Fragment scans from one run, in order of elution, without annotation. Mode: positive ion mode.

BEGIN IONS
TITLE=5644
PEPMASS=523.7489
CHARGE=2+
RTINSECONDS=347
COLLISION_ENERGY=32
74.0606 11
84.0445 67
84.0808 56
86.0965 100
101.0711 32
102.0548 28
110.0716 85
129.1024 54
130.0506 18
140.0716 15
147.0776 16
156.0772 15
185.1654 23
201.1239 16
209.1332 13
293.1513 16
516.9380 18
517.2687 13
END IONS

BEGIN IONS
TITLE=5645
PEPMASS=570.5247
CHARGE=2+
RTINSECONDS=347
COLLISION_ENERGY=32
83.0605 21
84.0445 98
84.0808 31
86.0965 74
101.0714 31
102.0550 33
110.0714 100
129.1025 51
130.0501 36
140.0698 25
147.0766 33
184.1072 30
201.1236 41
212.1018 27
470.1873 29
566.0526 31
566.2904 62
583.2715 23
END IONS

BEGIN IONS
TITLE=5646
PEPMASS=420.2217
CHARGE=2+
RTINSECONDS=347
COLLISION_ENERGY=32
72.0809 56
84.0443 77
84.0810 43
86.0969 65
101.0715 23
102.0555 15
110.0712 100
120.0794 15
129.1023 53
132.1041 15
156.0759 17
186.1255 19
197.1285 23
223.1534 16
244.0980 21
251.1499 20
414.2369 21
434.2170 14
END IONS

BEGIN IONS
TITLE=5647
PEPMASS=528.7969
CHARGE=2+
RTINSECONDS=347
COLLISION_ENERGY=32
84.0445 61
84.0810 17
86.0965 100
101.0711 24
102.0550 30
110.0716 54
129.1021 18
130.0501 24
140.0701 16
147.0766 21
185.1645 58
213.1595 20
558.9506 16
589.7939 20
590.0460 26
590.2943 17
591.9758 18
592.3065 15
END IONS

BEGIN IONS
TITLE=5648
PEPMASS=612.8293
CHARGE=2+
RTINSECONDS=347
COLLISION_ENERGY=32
86.0964 32
110.0714 100
129.1028 27
147.0770 16
156.0770 14
187.1086 15
215.1031 20
540.9377 18
578.9453 13
606.2972 19
606.6346 17
660.3470 27
660.8560 17
775.3875 13
810.4053 22
810.8965 17
867.9166 23
868.4155 21
END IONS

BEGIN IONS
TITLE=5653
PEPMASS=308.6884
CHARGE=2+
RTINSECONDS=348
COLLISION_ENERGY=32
81.0697 7
84.0806 11
110.0715 74
129.1026 7
138.0518 7
156.0769 9
190.8739 7
208.8819 10
211.1050 19
218.8653 10
262.8985 12
294.9199 8
299.6808 21
300.1844 8
308.6886 100
434.2931 9
479.3130 24
480.3088 8
END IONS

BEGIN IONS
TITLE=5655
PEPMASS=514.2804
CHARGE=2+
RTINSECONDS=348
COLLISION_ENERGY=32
72.0809 45
84.0445 100
86.0965 47
101.0711 45
110.0715 79
129.0667 27
130.0500 28
136.0755 49
148.0607 47
239.1509 60
256.1773 39
258.1093 35
259.0920 30
369.2611 31
376.7257 30
681.4043 49
724.4453 24
752.4390 33
END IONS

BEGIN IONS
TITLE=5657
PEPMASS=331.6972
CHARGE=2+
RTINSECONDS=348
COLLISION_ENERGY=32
60.0559 8
70.0652 17
110.0714 17
112.0871 11
156.0772 13
156.5930 12
157.1074 6
175.1190 29
284.1619 5
304.6847 6
312.1783 27
313.6862 54
314.1871 18
315.2006 5
322.6919 100
323.1938 35
331.6971 62
470.2627 5
END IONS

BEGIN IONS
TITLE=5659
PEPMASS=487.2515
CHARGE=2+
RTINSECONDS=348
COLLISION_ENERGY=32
72.0809 44
84.0444 13
86.0965 15
88.0394 12
110.0721 13
127.0864 12
129.1023 9
141.1023 18
169.0971 17
186.1238 100
201.1241 12
214.1187 36
229.1197 8
487.2581 9
532.2734 19
661.3140 23
760.3842 56
761.3866 14
END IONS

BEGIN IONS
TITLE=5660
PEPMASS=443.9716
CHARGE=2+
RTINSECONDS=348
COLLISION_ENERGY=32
70.0287 9
84.0451 23
84.0808 45
88.0394 39
102.0552 12
110.0715 100
129.1021 24
133.0612 16
297.1844 12
315.1985 20
426.2032 13
434.7079 12
435.2113 9
437.8813 19
438.2082 12
490.2188 27
490.7130 12
534.7745 8
END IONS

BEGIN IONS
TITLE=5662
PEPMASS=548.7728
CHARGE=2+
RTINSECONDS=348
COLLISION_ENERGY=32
84.0445 19
84.0808 18
86.0965 22
110.0715 44
129.1022 14
141.1025 19
156.0770 41
169.0972 19
186.1240 82
187.1056 22
214.1188 28
442.2151 15
532.2735 16
540.2639 14
548.7767 100
669.3315 25
784.3576 20
883.4305 26
END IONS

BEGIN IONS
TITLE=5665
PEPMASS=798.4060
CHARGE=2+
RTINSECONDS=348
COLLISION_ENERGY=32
110.0716 55
126.0553 41
129.1023 20
197.1284 12
199.7856 22
199.8326 13
634.7919 33
635.2985 22
763.2082 24
781.2210 80
798.3962 100
799.9291 13
845.7729 13
846.1154 13
899.7852 14
900.1289 17
900.4719 14
1268.6039 18
END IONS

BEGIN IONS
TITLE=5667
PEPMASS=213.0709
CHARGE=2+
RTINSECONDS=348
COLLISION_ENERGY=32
72.0809 7
84.9597 7
86.0964 7
88.0760 19
110.0715 100
122.0709 7
125.0622 6
156.0765 32
159.0141 16
167.0922 18
168.9752 12
178.0630 6
182.9901 10
183.9132 17
195.0874 20
198.9854 42
201.9238 5
265.3025 6
END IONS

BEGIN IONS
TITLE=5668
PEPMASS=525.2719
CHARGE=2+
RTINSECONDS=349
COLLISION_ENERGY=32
84.0444 27
84.0811 20
86.0965 35
101.0709 15
102.0551 8
110.0716 63
129.1022 21
130.0504 7
185.0947 7
185.1664 8
187.1447 36
201.1225 12
239.1512 13
460.7496 8
525.2739 100
628.6538 12
628.9692 9
629.3073 9
END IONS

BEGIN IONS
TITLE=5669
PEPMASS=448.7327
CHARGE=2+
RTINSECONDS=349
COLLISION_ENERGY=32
70.0648 10
72.0809 46
83.0602 10
84.0444 47
84.0808 29
86.0963 44
88.0390 13
101.0711 14
102.0549 12
110.0715 100
120.0805 35
129.0663 11
129.1028 28
156.0771 14
195.0890 13
201.1229 21
234.1126 12
310.1575 9
END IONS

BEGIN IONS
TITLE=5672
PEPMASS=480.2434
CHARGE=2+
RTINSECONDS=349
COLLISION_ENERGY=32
70.0652 5
72.0809 45
87.0554 6
88.0395 13
127.0869 15
129.1026 9
141.1024 17
169.0972 19
186.1239 100
187.1097 7
214.1186 31
239.1489 9
457.7697 12
532.2728 43
533.2738 6
647.2996 20
746.3689 38
747.3688 10
END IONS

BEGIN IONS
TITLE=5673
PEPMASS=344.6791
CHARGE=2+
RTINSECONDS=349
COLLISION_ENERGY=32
51.1264 17
53.9080 16
62.5691 18
82.0211 19
84.0450 25
84.0809 51
86.0967 80
95.2677 20
110.0709 49
116.0710 25
129.1028 61
154.0520 25
201.1241 100
210.2343 17
229.1197 23
240.1333 24
END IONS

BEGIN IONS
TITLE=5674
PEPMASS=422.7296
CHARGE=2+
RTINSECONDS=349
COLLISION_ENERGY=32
70.0654 23
72.0808 65
86.0964 73
110.0722 29
127.0877 15
131.1182 22
141.1022 21
169.0976 17
186.1239 69
214.1175 20
242.1502 45
334.2381 26
352.2484 100
400.7152 25
403.2270 14
406.2951 63
532.2807 17
631.3434 37
END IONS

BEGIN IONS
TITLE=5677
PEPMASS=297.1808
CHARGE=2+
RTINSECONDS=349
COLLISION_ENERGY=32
67.0544 3
84.0809 53
85.0650 3
232.1310 3
270.6590 3
279.1704 32
279.6704 12
281.0515 5
288.1756 100
288.6772 31
297.1819 11
299.0620 19
314.2114 6
332.2229 6
411.2286 4
428.2549 5
429.2406 7
447.2502 8
END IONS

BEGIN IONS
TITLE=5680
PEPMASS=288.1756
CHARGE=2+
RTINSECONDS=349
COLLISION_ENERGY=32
67.0544 4
84.0808 67
85.0651 4
85.0843 3
129.1026 3
199.1473 3
232.1312 3
270.6593 4
279.1703 31
279.6697 12
288.1753 100
314.2110 8
332.2220 8
384.2195 3
411.2274 5
428.2546 6
429.2412 8
447.2495 12
END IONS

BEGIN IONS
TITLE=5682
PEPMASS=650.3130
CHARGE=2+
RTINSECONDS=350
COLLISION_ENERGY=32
101.0710 15
110.0715 100
111.0751 13
121.0282 15
126.0552 52
129.1024 25
138.0546 20
144.0654 21
156.0770 56
185.1649 32
186.0786 19
201.1236 37
204.0855 16
274.0916 19
647.3537 16
647.6069 14
862.8014 23
863.1424 19
END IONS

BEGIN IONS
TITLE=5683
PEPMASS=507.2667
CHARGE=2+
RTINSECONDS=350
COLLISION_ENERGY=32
84.0445 20
86.0965 18
87.0554 18
88.0395 34
110.0714 100
141.0663 17
159.0765 70
187.0710 18
201.1233 18
425.7564 28
479.3090 19
500.5755 17
500.9048 25
551.7959 35
552.3029 27
609.3129 19
666.3344 35
666.8366 25
END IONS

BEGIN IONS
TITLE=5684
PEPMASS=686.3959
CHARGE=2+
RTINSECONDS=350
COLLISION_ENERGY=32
101.0711 20
110.0713 80
129.1023 100
130.0498 13
147.0764 21
156.0766 25
185.1654 12
187.1444 61
215.1391 25
240.1360 16
261.0610 23
335.0991 26
614.9793 60
615.3135 53
615.6504 16
921.9969 37
922.4543 33
922.9584 20
END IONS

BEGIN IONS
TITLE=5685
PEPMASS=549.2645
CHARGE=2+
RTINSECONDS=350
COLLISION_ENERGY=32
84.0445 37
84.0810 28
86.0964 41
101.0709 12
110.0715 98
129.1021 24
141.1020 12
147.0764 12
156.0768 35
169.0970 13
186.1240 51
187.1058 24
214.1183 19
532.2639 11
549.2671 100
669.3397 17
784.3436 15
883.4358 21
END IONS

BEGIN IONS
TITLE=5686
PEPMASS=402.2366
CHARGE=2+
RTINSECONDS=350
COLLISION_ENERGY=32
83.0605 3
84.0443 5
84.0807 8
86.0974 3
88.0399 3
110.0714 100
111.0746 3
129.1018 4
138.0657 3
167.0931 4
195.0894 7
393.2270 3
393.7203 6
402.2366 85
436.3177 5
481.3209 13
666.4033 16
667.4166 5
END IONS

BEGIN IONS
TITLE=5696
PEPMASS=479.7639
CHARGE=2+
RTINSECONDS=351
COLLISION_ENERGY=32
70.0652 9
72.0809 43
84.0446 6
84.0808 16
88.0394 13
110.0714 12
127.0866 14
129.1024 12
141.1024 19
169.0972 18
186.1238 100
187.1073 11
214.1188 36
239.1504 11
457.7708 14
532.2728 43
647.3052 21
746.3683 47
END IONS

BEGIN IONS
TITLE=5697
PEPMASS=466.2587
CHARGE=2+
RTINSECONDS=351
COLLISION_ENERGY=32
72.0809 26
74.0600 33
84.0444 19
102.0551 17
129.1023 40
140.0708 32
168.0655 22
185.0924 17
203.1027 100
215.1389 19
231.0976 78
243.1350 21
261.1555 39
360.2249 29
459.2943 16
466.2558 16
572.3818 16
701.4203 47
END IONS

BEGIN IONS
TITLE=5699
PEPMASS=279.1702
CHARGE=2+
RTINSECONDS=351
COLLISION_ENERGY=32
67.0543 5
84.0809 72
85.0647 5
85.0839 3
129.1022 4
149.0242 15
209.0945 3
256.1710 3
270.1625 5
270.6589 5
279.1713 100
314.2132 12
383.2312 4
411.2265 8
428.2523 9
429.2414 22
430.2436 5
540.3056 5
END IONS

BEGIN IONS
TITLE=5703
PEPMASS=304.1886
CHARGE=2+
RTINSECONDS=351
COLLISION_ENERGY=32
60.0811 11
85.0285 100
97.1014 5
125.0963 17
143.1069 4
144.1019 4
227.1279 36
END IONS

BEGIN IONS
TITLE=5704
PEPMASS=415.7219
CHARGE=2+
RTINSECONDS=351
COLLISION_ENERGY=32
72.0808 56
84.0808 26
86.0965 48
110.0711 19
127.0876 14
129.1021 29
141.1023 19
169.0961 21
186.1239 100
214.1195 25
274.1873 16
282.0177 22
310.0097 19
400.1496 70
400.6512 23
403.2293 50
518.2572 15
617.3248 29
END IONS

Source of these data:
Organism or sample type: Homo sapiens
Instrument: Thermo Q Exactive HF-X Orbitrap
Preparation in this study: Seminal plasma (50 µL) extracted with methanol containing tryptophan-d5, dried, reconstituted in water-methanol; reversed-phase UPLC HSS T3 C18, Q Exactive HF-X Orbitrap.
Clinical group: low semen quality
Birth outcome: Not-live birth
Material: seminal plasma
Sample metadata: seminal quality: LSQ
Title: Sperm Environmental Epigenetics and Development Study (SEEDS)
